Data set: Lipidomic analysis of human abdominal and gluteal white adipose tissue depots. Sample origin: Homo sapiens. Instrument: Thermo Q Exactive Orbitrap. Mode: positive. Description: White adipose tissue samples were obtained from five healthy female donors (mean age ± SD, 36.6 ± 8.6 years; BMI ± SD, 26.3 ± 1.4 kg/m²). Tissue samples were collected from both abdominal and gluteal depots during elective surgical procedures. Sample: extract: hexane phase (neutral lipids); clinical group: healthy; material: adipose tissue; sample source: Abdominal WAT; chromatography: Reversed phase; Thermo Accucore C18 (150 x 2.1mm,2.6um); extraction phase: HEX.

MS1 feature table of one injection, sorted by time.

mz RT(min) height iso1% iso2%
561.489 19.12 5.0e5 - -
544.458 19.12 3.9e5 - -
283.191 19.12 2.6e5 - -
940.800 19.16 8.0e5 - -
509.457 19.16 7.9e5 - -
327.008 19.16 6.1e5 - -
931.700 19.16 6.1e5 - -
424.364 19.16 4.2e5 - -
369.126 19.16 3.3e5 - -
517.431 19.16 2.8e5 - -
998.815 19.21 1.5e6 - -
778.769 19.21 1.4e6 50 -
995.729 19.21 1.3e6 63 -
937.802 19.21 1.0e6 - -
960.800 19.21 6.2e5 - -
327.078 19.21 4.9e5 - -
496.422 19.21 3.4e5 - -
923.886 19.25 1.7e6 - -
999.822 19.25 1.6e6 - -
827.734 19.25 6.4e5 - -
408.369 19.25 4.0e5 - -
332.332 19.25 2.6e5 - -
894.809 19.29 1.0e6 - -
512.416 19.29 3.0e5 - -
894.696 19.42 1.4e6 - -
803.715 19.42 1.4e6 - -
919.717 19.55 1.5e6 - -
452.323 19.55 8.7e5 - -
548.476 19.68 1.7e6 - -
482.406 19.77 7.8e5 - -
975.818 19.81 1.4e6 - -
551.505 19.81 9.0e5 - -
263.237 19.81 7.0e5 - -
871.941 19.86 9.6e5 - -
339.290 19.86 5.6e5 - -
395.364 19.90 8.2e5 - -
916.796 19.94 1.2e6 - -
269.212 19.94 6.1e5 - -
295.227 19.99 6.4e5 - -
272.259 19.99 5.8e5 - -
847.844 20.03 1.2e6 - -
868.689 20.03 7.1e5 - -
752.716 20.03 6.4e5 - -
852.749 20.03 5.9e5 - -
587.505 20.03 5.1e5 - -
766.694 20.03 3.8e5 - -
394.354 20.08 4.0e5 - -
380.338 20.08 3.4e5 - -
563.504 20.12 1.8e6 48 -
535.473 20.12 1.5e6 51 -
509.458 20.12 1.3e6 - -
561.489 20.12 1.2e6 41 -
942.815 20.12 1.1e6 - -
778.731 20.12 9.3e5 48 -
516.427 20.12 7.9e5 - -
792.712 20.12 7.1e5 - -
297.243 20.12 3.5e5 - -
924.927 20.16 1.8e6 - -
933.716 20.16 1.2e6 - -
829.668 20.16 1.1e6 - -
843.750 20.16 1.1e6 - -
818.727 20.16 8.5e5 - -
917.756 20.16 7.8e5 - -
628.554 20.16 4.6e5 - -
488.396 20.16 3.8e5 - -
906.793 20.20 1.3e6 - -
855.687 20.20 9.2e5 - -
438.380 20.20 5.8e5 - -
892.792 20.20 5.7e5 - -
612.556 20.20 5.3e5 - -
464.359 20.20 4.8e5 - -
355.285 20.20 3.1e5 - -
537.489 20.25 1.2e6 - -
787.679 20.25 1.1e6 - -
929.812 20.25 8.0e5 - -
447.280 20.25 3.2e5 - -
508.386 20.29 5.4e5 - -
284.332 20.34 3.7e5 - -
869.705 20.51 1.3e6 - -
874.623 20.73 1.4e6 - -
873.940 20.73 9.3e5 - -
977.839 20.77 1.1e6 - -
921.726 20.86 9.3e5 - -
313.274 20.86 7.8e5 - -
848.927 20.90 1.4e6 - -
804.746 20.90 1.4e6 - -
830.761 20.95 1.3e6 - -
817.671 20.95 6.9e5 - -
495.442 20.99 5.1e5 - -
267.196 20.99 3.9e5 - -
589.520 21.04 1.7e6 - -
955.772 21.04 6.9e5 - -
368.426 21.04 3.4e5 - -
919.773 21.08 1.6e6 68 -
845.762 21.08 1.3e6 - -
864.881 21.08 1.2e6 - -
947.736 21.08 8.2e5 - -
663.455 21.08 6.4e5 - -
964.833 21.08 5.2e5 - -
684.489 21.08 3.4e5 - -
512.417 21.08 3.0e5 - -
935.731 21.12 1.5e6 - -
957.788 21.12 1.3e6 69 -
395.364 21.12 7.9e5 - -
818.761 21.12 5.9e5 - -
818.725 21.12 4.4e5 - -
526.432 21.12 4.1e5 - -
269.211 21.12 4.0e5 - -
447.280 21.12 2.9e5 - -
883.718 21.17 1.7e6 84 -
391.285 21.17 1.5e6 37 -
361.222 21.17 1.4e6 - -
1004.864 21.17 1.0e6 - -
590.524 21.17 7.3e5 - -
831.762 21.17 6.8e5 - -
956.847 21.17 6.6e5 - -
251.186 21.17 6.3e5 - -
516.427 21.17 6.0e5 - -
922.732 21.17 5.4e5 - -
297.243 21.17 4.9e5 - -
279.232 21.17 4.8e5 - -
452.323 21.17 4.7e5 - -
438.380 21.17 3.9e5 - -
857.702 21.21 1.6e6 - -
591.535 21.21 8.6e5 52 -
930.761 21.21 7.2e5 - -
295.227 21.21 6.8e5 - -
596.438 21.21 6.6e5 - -
378.249 21.21 5.0e5 - -
508.385 21.21 3.7e5 - -
474.307 21.21 3.5e5 - -
794.723 21.25 9.7e5 - -
552.412 21.25 5.6e5 - -
640.464 21.25 4.8e5 - -
468.391 21.25 3.1e5 - -
339.290 21.30 5.2e5 - -
464.359 21.30 4.7e5 - -
603.456 21.34 8.7e5 - -
933.791 21.38 1.2e6 - -
901.925 21.38 8.8e5 - -
312.363 21.38 5.1e5 - -
875.953 21.64 1.0e6 - -
856.779 21.64 7.3e5 - -
923.747 21.73 6.3e5 - -
601.520 21.78 1.6e6 46 -
903.701 21.78 1.3e6 - -
850.969 21.78 8.1e5 - -
526.432 21.78 4.5e5 - -
849.977 21.82 9.2e5 - -
821.743 21.91 9.9e5 - -
850.992 21.91 8.4e5 - -
934.792 21.95 1.2e6 - -
263.237 21.95 5.4e5 - -
552.411 22.00 6.0e5 - -
584.526 22.00 3.5e5 - -
825.840 22.04 1.7e6 - -
978.849 22.04 1.5e6 69 -
872.720 22.04 1.1e6 - -
825.879 22.04 1.1e6 - -
924.798 22.04 4.8e5 - -
284.332 22.04 4.1e5 - -
940.833 22.08 1.5e6 69 -
845.701 22.08 1.4e6 50 -
867.745 22.08 1.3e6 58 -
825.671 22.08 1.1e6 - -
1006.882 22.08 8.3e5 95 -
561.526 22.08 3.4e5 - -
452.396 22.08 2.4e5 - -
949.745 22.13 1.1e6 - -
923.730 22.13 1.1e6 64 -
535.510 22.13 9.5e5 48 -
663.455 22.13 6.0e5 - -
617.551 22.13 5.6e5 - -
640.464 22.13 5.1e5 - -
251.047 22.13 4.1e5 - -
327.253 22.13 3.2e5 - -
355.285 22.13 3.1e5 - -
911.748 22.17 1.6e6 61 26
963.760 22.17 1.4e6 72 -
563.541 22.17 1.3e6 55 -
959.804 22.17 9.9e5 - -
898.823 22.17 7.6e5 - -
589.520 22.17 6.8e5 - -
279.160 22.17 3.5e5 - -
636.557 22.17 2.8e5 - -
968.865 22.21 9.9e5 64 -
972.860 22.21 9.3e5 - -
537.490 22.21 6.7e5 - -
796.740 22.21 6.6e5 - -
610.542 22.21 6.6e5 - -
797.746 22.21 6.5e5 - -
297.243 22.21 5.9e5 - -
419.248 22.21 5.1e5 - -
371.317 22.21 4.5e5 - -
286.238 22.21 4.2e5 - -
420.333 22.21 3.9e5 - -
819.728 22.21 3.6e5 - -
544.459 22.21 3.4e5 - -
271.227 22.21 3.4e5 - -
840.757 22.21 3.2e5 - -
